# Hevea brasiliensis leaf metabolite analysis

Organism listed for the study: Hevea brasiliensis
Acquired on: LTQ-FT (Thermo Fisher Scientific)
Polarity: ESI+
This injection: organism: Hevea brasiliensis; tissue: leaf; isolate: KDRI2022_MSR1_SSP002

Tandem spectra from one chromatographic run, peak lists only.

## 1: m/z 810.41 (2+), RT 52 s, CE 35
308.25=3
439.25=2
538.25=2
666.03=16
680.03=55
722.55=15
727.69=4
736.53=100
788.12=19
792.87=6
793.56=7
801.61=4
994.45=5
1065.46=10
1066.57=2
1164.52=20
1165.66=8
1221.58=9
1222.59=3

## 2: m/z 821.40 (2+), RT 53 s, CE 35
396.23=15
421.33=12
478.29=21
577.47=12
583.41=17
648.49=12
668.53=65
673.73=19
677.06=21
682.28=56
682.91=31
690.98=25
693.44=16
701.91=13
725.04=28
733.66=26
739.06=56
747.31=19
790.59=12
795.66=12
798.85=24
799.53=15
804.14=60
804.92=14
812.66=100
813.49=21
962.47=19
1070.48=16
1133.49=31
1134.53=15
1169.36=35
1170.50=18
1226.51=59
1227.60=34
1246.62=49
1247.66=14

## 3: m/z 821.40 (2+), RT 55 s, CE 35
396.17=16
478.27=24
577.41=13
648.45=21
668.53=50
669.44=14
674.06=13
677.09=22
680.26=11
682.51=95
683.45=12
690.81=17
702.25=23
724.84=14
725.63=16
733.42=24
734.13=17
739.03=47
791.60=14
795.57=17
799.18=28
803.79=13
804.53=55
812.80=100
813.53=38
962.50=17
1070.46=15
1076.52=11
1133.54=41
1134.51=23
1169.51=45
1170.51=34
1226.51=47
1227.59=30
1246.56=40
1247.60=21

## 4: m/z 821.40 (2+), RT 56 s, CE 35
396.37=11
421.18=16
478.34=22
577.36=11
583.46=14
648.34=20
659.76=10
668.53=56
676.89=24
677.52=13
680.40=11
682.55=100
691.02=24
701.86=14
725.06=30
730.19=10
733.60=32
739.04=43
799.18=25
804.14=59
804.93=16
812.71=78
813.46=18
962.46=16
1059.43=12
1070.54=14
1133.54=38
1134.56=13
1141.52=10
1169.53=39
1170.54=17
1226.52=59
1227.63=25
1246.58=49
1247.58=23
1363.71=14

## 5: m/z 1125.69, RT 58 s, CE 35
995.65=5
996.64=7
1039.79=3
1063.74=2
1065.89=5
1066.86=49
1067.67=100
1068.67=3
1097.72=4
1106.87=11
1107.69=27

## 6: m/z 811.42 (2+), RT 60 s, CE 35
308.22=3
456.24=2
666.23=12
667.02=5
680.22=46
680.97=14
722.91=10
723.75=3
728.03=6
736.80=100
737.55=26
787.99=5
788.66=20
793.60=10
794.43=3
801.83=5
802.45=3
994.42=3
995.49=3
1065.53=5
1066.49=6
1164.47=9
1165.51=19
1166.53=7
1221.50=3
1222.55=7
1223.48=2

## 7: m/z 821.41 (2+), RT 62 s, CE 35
396.33=16
478.39=25
577.28=20
583.31=13
648.29=15
659.59=17
668.43=70
676.87=30
677.51=17
680.52=21
682.53=100
690.98=45
725.10=26
726.61=15
733.59=41
738.96=45
791.14=14
795.61=14
799.11=37
803.86=35
804.67=66
812.45=79
813.08=77
962.39=19
1042.24=14
1059.55=18
1070.40=31
1133.48=48
1134.54=24
1169.51=54
1170.55=27
1226.48=59
1227.54=28
1246.55=54
1247.62=23
1363.69=16

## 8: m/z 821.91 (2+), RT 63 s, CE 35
421.22=12
478.32=20
583.46=13
648.39=16
660.38=21
668.30=29
669.04=38
673.93=14
677.19=29
680.29=12
682.52=84
683.50=13
691.10=20
693.43=20
702.06=16
725.08=24
733.44=17
738.99=52
747.17=12
748.13=14
791.60=12
799.16=28
803.87=22
804.59=56
812.37=39
813.06=100
1133.52=33
1134.59=15
1169.49=39
1170.57=22
1226.55=38
1227.52=24
1246.55=36
1247.58=22
1248.58=12
1363.61=11

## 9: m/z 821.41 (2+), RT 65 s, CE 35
396.22=17
421.24=9
478.24=25
577.33=16
648.35=18
659.56=15
668.54=55
673.78=20
677.03=37
682.48=88
690.84=24
693.28=10
701.74=13
702.39=10
724.95=22
733.71=29
739.02=46
747.21=12
748.03=9
799.25=19
804.23=59
804.88=18
812.67=100
813.47=21
962.39=18
1059.41=15
1070.48=15
1133.52=34
1134.59=17
1169.47=45
1170.41=16
1226.54=53
1227.50=31
1246.60=43
1247.75=22
1363.69=13

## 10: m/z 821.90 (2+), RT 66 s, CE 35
396.32=11
421.41=9
478.28=17
583.47=9
648.51=11
660.16=14
668.50=49
669.63=16
673.69=14
677.03=18
680.44=11
682.58=70
690.75=16
691.49=11
702.17=10
724.82=10
733.67=21
739.05=29
790.78=11
799.18=15
804.22=40
805.15=22
812.73=100
813.54=29
962.55=13
1070.48=10
1133.54=27
1134.61=17
1141.63=10
1169.49=40
1170.46=17
1226.54=40
1227.54=21
1228.59=12
1246.59=27
1247.57=19

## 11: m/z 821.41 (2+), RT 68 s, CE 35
396.26=15
478.23=26
577.33=16
648.32=28
659.59=15
660.58=15
668.28=54
668.95=48
673.68=19
677.03=38
680.43=18
682.45=100
690.98=21
693.37=18
702.09=24
724.94=27
733.65=33
739.03=51
798.95=30
804.24=81
804.96=23
812.45=63
813.16=67
962.46=18
963.50=16
1059.59=18
1070.48=16
1133.53=41
1134.52=23
1169.49=49
1170.40=24
1226.61=61
1227.55=29
1246.55=43
1247.60=32
1363.67=21

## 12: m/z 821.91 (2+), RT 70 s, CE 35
396.36=18
478.26=22
577.38=16
648.25=18
659.73=12
660.67=14
668.61=64
669.49=17
677.23=25
682.35=61
683.09=31
685.06=13
690.82=27
691.65=17
702.12=26
724.83=14
725.56=24
733.69=25
739.07=48
748.10=14
791.81=24
799.23=30
804.23=48
805.15=31
812.46=52
813.12=100
962.49=12
1070.50=14
1133.60=40
1134.58=17
1169.45=40
1170.57=17
1226.52=46
1227.51=27
1246.55=29
1247.56=20

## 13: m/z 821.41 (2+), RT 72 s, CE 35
396.32=13
478.24=19
577.38=13
583.40=13
601.10=14
648.52=20
668.54=54
677.16=20
682.51=86
683.43=18
690.69=25
691.36=17
693.56=18
702.17=11
725.02=23
733.62=26
738.78=17
739.61=22
791.23=11
798.93=22
799.81=11
803.90=24
804.59=57
805.45=11
812.71=100
813.43=40
962.42=16
1059.50=14
1133.54=36
1134.63=17
1169.54=39
1170.55=19
1226.63=53
1227.56=19
1246.59=37
1247.59=22

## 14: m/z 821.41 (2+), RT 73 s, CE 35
396.34=11
421.25=11
478.17=26
577.31=11
600.88=12
622.49=8
648.34=16
668.57=57
673.73=16
677.00=32
680.41=11
682.50=92
691.06=25
702.18=15
725.16=15
733.61=34
738.97=40
747.23=9
799.45=15
803.76=17
804.54=47
812.72=100
813.50=21
962.42=13
1059.42=12
1070.48=16
1076.67=8
1133.54=35
1134.67=14
1141.57=14
1169.46=35
1170.53=17
1226.53=50
1227.51=25
1246.65=41
1247.60=20

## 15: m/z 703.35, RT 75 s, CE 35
415.45=83
442.73=99
464.35=73
481.45=53
585.12=78
631.28=80
646.23=45
658.16=100
669.37=44
677.45=52

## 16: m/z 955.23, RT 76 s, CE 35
529.50=42
556.29=37
799.13=23
836.64=27
886.68=100
913.25=30
923.10=38
928.56=31
936.48=53

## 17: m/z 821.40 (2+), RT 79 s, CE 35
396.20=20
478.40=18
577.42=12
583.39=9
648.39=12
668.62=62
673.58=13
676.96=26
680.39=13
682.41=64
691.08=21
702.25=16
716.65=10
725.20=18
730.44=10
733.63=26
739.06=42
739.83=10
747.79=8
799.00=18
804.13=33
804.94=27
812.78=100
813.60=43
962.49=14
1070.60=9
1071.52=13
1133.52=26
1134.66=19
1169.53=35
1170.59=14
1226.42=34
1227.51=21
1246.54=37
1247.58=17
1363.64=10

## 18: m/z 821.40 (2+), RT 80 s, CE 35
396.38=20
421.37=17
478.27=28
648.46=23
660.56=12
668.54=44
677.03=36
680.41=15
682.52=100
690.94=21
693.65=20
702.18=12
724.97=30
733.33=18
733.96=11
738.83=37
747.45=19
790.87=13
791.72=11
798.82=22
799.44=14
804.31=52
812.36=37
813.07=58
962.50=12
1070.50=21
1076.58=13
1133.55=31
1134.60=16
1141.54=15
1169.59=47
1170.55=18
1226.55=41
1227.49=28
1246.61=46
1247.64=25

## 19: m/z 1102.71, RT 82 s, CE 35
339.20=8
340.57=2
356.41=3
485.51=24
486.29=19
487.14=8
504.33=5
598.30=4
607.56=3
608.37=9
620.40=2
638.30=2
647.34=18
648.29=23
651.39=4
665.27=66
666.28=100
713.44=3
746.69=3
779.50=2
834.41=4
874.82=2
875.60=4
891.41=2
892.54=11
893.45=11
971.61=3
989.62=4
1034.31=2
1044.39=13
1074.61=5
1084.65=30

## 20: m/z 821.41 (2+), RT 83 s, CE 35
396.22=13
478.33=20
577.37=11
583.38=14
648.53=13
668.27=27
668.98=28
674.13=17
676.77=11
677.42=25
680.40=15
682.30=43
682.97=50
691.10=29
702.07=25
724.79=14
725.52=16
733.52=23
738.98=48
747.65=22
799.20=24
803.83=38
804.65=42
812.79=100
813.56=44
1070.43=17
1133.53=32
1134.63=19
1141.49=11
1169.49=28
1170.46=28
1226.53=35
1227.62=21
1228.65=13
1246.56=35
1247.54=18

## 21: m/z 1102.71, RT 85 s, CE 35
338.72=4
340.27=6
357.31=4
392.53=5
485.31=20
486.20=17
487.09=6
504.45=11
514.64=3
515.42=5
537.32=5
598.25=3
607.64=11
620.44=3
632.18=6
633.51=4
638.62=3
647.33=26
648.38=33
665.36=100
666.37=88
746.66=3
834.43=5
835.56=4
858.28=3
875.26=5
876.52=3
891.77=6
892.61=13
893.48=15
971.53=8
989.55=9
1043.35=6
1044.42=31
1074.65=10
1084.43=66

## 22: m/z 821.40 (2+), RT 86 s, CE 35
396.35=31
421.18=17
478.26=27
577.31=20
601.10=14
668.28=53
668.93=37
676.99=33
680.46=14
682.49=86
691.04=37
693.47=27
702.04=31
724.73=30
725.46=17
733.84=35
739.02=50
747.46=26
791.49=15
798.95=33
799.59=18
804.07=33
804.69=59
812.41=48
813.05=100
962.51=21
1059.56=15
1070.34=20
1133.54=42
1134.58=20
1169.52=46
1170.59=28
1226.49=75
1227.46=29
1246.67=60
1247.71=33

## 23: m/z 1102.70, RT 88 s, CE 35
340.27=7
358.20=3
391.30=4
392.44=2
485.44=20
486.29=15
487.28=7
504.50=5
505.30=3
536.29=5
607.36=7
632.59=3
633.50=5
647.45=12
648.50=27
665.30=57
666.38=100
713.65=2
778.30=2
835.49=4
860.56=3
874.57=6
892.45=4
893.30=7
971.45=10
989.60=6
1043.71=3
1044.56=23
1074.57=2
1083.08=5
1084.64=53

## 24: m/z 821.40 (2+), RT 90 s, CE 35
396.36=15
478.30=28
577.30=18
583.41=12
648.36=19
652.52=12
660.11=14
668.35=56
669.00=19
677.03=45
682.50=97
690.77=17
691.43=13
701.78=12
724.72=16
730.24=15
733.60=24
738.79=35
791.12=11
799.03=37
804.07=41
804.73=27
812.76=100
813.58=20
962.50=19
1070.47=17
1133.50=25
1134.46=16
1141.54=14
1169.55=33
1170.44=14
1226.48=59
1227.72=20
1246.61=45
1247.61=17
1363.66=13

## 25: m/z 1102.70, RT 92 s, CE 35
340.33=2
391.24=3
392.44=3
485.30=14
486.30=12
487.39=5
504.13=5
514.59=3
515.29=5
607.32=6
608.28=9
633.49=4
647.33=17
648.41=25
665.23=43
666.34=100
731.21=2
746.66=5
764.38=2
834.80=7
860.46=3
874.19=2
876.42=3
892.47=6
893.44=6
971.36=6
988.92=4
989.56=3
1044.40=33
1084.58=41

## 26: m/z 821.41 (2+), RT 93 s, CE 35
396.21=9
478.36=15
577.35=14
648.28=13
660.19=18
668.60=42
676.85=26
677.62=10
680.35=12
682.28=41
683.02=29
690.99=23
702.17=17
725.19=30
733.68=34
738.98=43
791.08=11
795.61=10
799.20=18
800.41=10
804.27=41
805.08=20
812.71=100
813.55=29
962.52=11
1070.46=9
1133.50=27
1134.53=13
1141.57=9
1169.51=23
1170.46=14
1226.56=31
1227.58=26
1246.61=26
1247.57=15
1363.61=12

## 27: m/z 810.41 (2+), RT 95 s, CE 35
308.27=3
456.24=2
666.02=16
680.00=55
681.22=2
722.58=14
727.61=6
736.52=100
788.02=20
793.16=11
994.50=6
1065.49=8
1066.46=3
1164.49=20
1165.51=9
1221.60=10
1222.64=3

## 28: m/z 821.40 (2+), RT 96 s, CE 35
396.36=14
478.34=22
583.19=21
648.35=16
668.54=62
674.03=15
677.12=41
682.27=53
682.95=42
690.74=18
691.43=19
701.94=19
716.69=18
725.18=21
730.19=12
733.63=25
739.00=63
770.96=12
799.13=31
804.23=71
804.97=16
812.73=100
962.42=15
963.44=13
1070.54=13
1133.45=36
1134.48=22
1141.46=15
1169.47=43
1170.56=24
1226.50=52
1227.61=29
1246.53=50
1247.49=21
1363.58=18
1364.56=12

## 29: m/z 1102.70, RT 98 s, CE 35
339.24=5
340.20=3
392.18=3
485.22=18
486.42=18
487.46=5
504.35=5
509.62=3
514.47=3
536.21=4
599.25=4
607.13=7
608.35=8
619.46=3
632.45=3
633.31=9
647.37=28
648.48=28
665.30=60
666.32=100
746.29=4
779.02=2
860.24=4
874.57=2
875.90=7
891.48=4
892.53=5
893.47=8
971.10=3
971.76=5
989.54=6
1044.43=34
1072.27=3
1074.43=11
1083.97=4
1084.63=51

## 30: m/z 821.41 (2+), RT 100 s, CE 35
396.23=15
478.30=14
577.36=14
583.37=11
648.36=11
660.17=17
668.51=46
669.32=12
673.57=13
677.05=20
680.46=11
682.31=44
683.14=23
691.14=31
693.76=11
701.97=10
725.12=43
733.74=25
738.98=44
792.10=13
799.22=23
804.15=40
804.99=35
812.77=100
813.48=32
962.55=14
1059.51=14
1070.53=12
1133.46=26
1134.49=20
1169.52=38
1170.56=16
1226.55=41
1227.55=21
1246.58=37
1247.65=16

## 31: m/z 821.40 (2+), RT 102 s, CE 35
396.22=12
478.35=18
577.39=13
583.40=13
648.36=12
659.98=12
668.58=51
677.11=15
682.34=33
683.04=41
690.79=16
691.46=16
693.27=12
702.01=14
725.15=20
730.03=10
733.67=26
739.07=50
747.25=10
791.54=10
799.17=25
804.28=55
805.01=26
812.71=100
813.41=32
962.49=16
1059.48=10
1070.48=14
1133.50=31
1134.49=21
1169.45=34
1170.55=20
1226.50=41
1227.56=28
1246.48=26
1247.57=21

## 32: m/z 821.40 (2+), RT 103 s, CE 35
396.22=17
421.30=16
478.39=29
577.26=14
583.37=14
648.34=19
659.98=15
668.49=79
673.65=19
676.86=19
682.55=100
691.11=21
693.54=14
702.07=27
724.91=16
725.61=18
733.62=43
739.06=51
799.26=35
804.23=90
805.04=14
812.46=55
813.15=89
962.47=16
1059.31=12
1070.49=20
1133.51=40
1134.52=22
1141.54=16
1169.43=57
1170.51=19
1226.52=47
1227.61=26
1246.63=52
1247.68=22
1363.57=14

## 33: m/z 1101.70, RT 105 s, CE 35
339.16=6
357.07=3
485.28=16
486.34=10
504.22=3
514.40=3
536.37=2
598.38=4
607.21=10
632.51=5
637.41=2
647.24=19
665.27=100
745.39=4
833.48=2
834.39=3
859.49=4
873.74=2
875.48=2
891.40=5
892.46=6
970.53=4
988.54=3
1043.45=16
1083.13=2
1083.74=28

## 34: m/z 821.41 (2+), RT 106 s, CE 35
396.20=11
421.28=9
478.31=21
577.45=9
583.33=9
648.42=17
659.94=13
668.43=43
673.79=12
677.00=23
680.23=10
682.22=46
682.94=33
691.05=19
693.65=11
702.10=16
725.08=29
733.55=24
738.76=19
739.56=19
747.26=9
792.18=8
799.15=19
804.20=33
804.93=14
812.77=100
813.52=27
962.54=10
1133.48=26
1134.50=17
1169.46=23
1170.50=18
1226.59=30
1227.60=19
1246.56=34
1247.61=17

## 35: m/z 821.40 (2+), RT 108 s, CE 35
396.27=13
421.29=8
478.35=21
492.24=8
577.38=10
648.26=9
659.77=9
668.27=26
668.97=27
676.84=14
677.44=7
680.36=7
682.22=48
682.87=12
691.05=26
725.12=17
726.65=7
733.63=18
738.78=28
799.14=26
803.86=12
804.54=50
812.73=100
962.47=18
1070.45=13
1133.47=25
1134.38=8
1141.47=12
1169.44=29
1170.43=12
1226.51=42
1227.57=18
1246.59=26
1247.66=23
1363.61=7
1364.46=7

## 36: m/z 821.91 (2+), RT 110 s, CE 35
396.29=9
421.36=13
478.28=19
577.44=14
583.47=12
648.47=15
660.59=13
668.26=24
668.91=30
677.04=22
682.53=72
691.07=28
693.34=11
702.87=10
717.01=9
725.07=22
733.54=27
738.99=37
790.89=10
799.21=22
804.21=45
804.99=19
812.71=100
813.52=28
962.50=15
1070.45=18
1133.52=30
1134.58=15
1135.53=9
1169.44=40
1170.62=16
1226.50=23
1227.47=29
1246.58=29
1247.55=24
1248.66=12

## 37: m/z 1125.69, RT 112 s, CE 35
995.70=4
996.71=6
1038.60=2
1039.60=4
1066.56=40
1067.64=100
1068.74=2
1097.75=4
1106.65=7
1107.66=28

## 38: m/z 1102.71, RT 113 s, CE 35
339.17=5
340.33=3
358.31=5
391.25=3
438.28=3
456.22=3
485.32=10
486.45=16
487.40=9
504.63=4
598.77=8
607.29=9
608.38=8
620.36=3
637.80=2
647.39=23
648.40=26
665.28=61
666.39=100
746.42=3
778.51=2
835.39=2
860.03=3
874.52=4
875.46=5
893.27=8
970.75=4
971.68=6
988.63=3
989.63=6
1007.78=2
1035.53=4
1043.11=3
1044.47=25
1084.12=12
1084.72=34

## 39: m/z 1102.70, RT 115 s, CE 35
325.25=3
339.16=3
438.47=2
485.30=21
486.45=15
487.39=3
504.29=7
505.36=4
514.11=4
515.56=5
537.20=3
583.42=2
598.60=3
599.57=4
607.26=5
608.28=16
619.80=3
632.12=2
638.49=7
647.40=13
648.35=31
665.47=78
666.44=100
745.49=7
746.36=4
860.68=2
874.83=6
876.31=6
892.52=8
893.47=5
941.49=3
971.30=8
988.58=4
1043.12=4
1044.62=22
1084.56=44

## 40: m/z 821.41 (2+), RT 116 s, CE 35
396.33=19
421.36=11
478.32=28
648.39=21
659.90=21
668.48=77
677.31=26
682.29=75
682.96=28
690.78=17
693.36=10
694.02=11
702.01=13
724.99=22
730.36=15
733.80=25
739.04=77
799.07=27
800.82=10
804.18=55
804.94=27
812.62=100
813.46=12
963.56=11
1042.52=18
1070.38=11
1133.53=44
1134.58=19
1141.44=17
1169.44=37
1170.49=24
1226.55=48
1227.45=34
1246.57=33
1247.76=13
1363.64=12
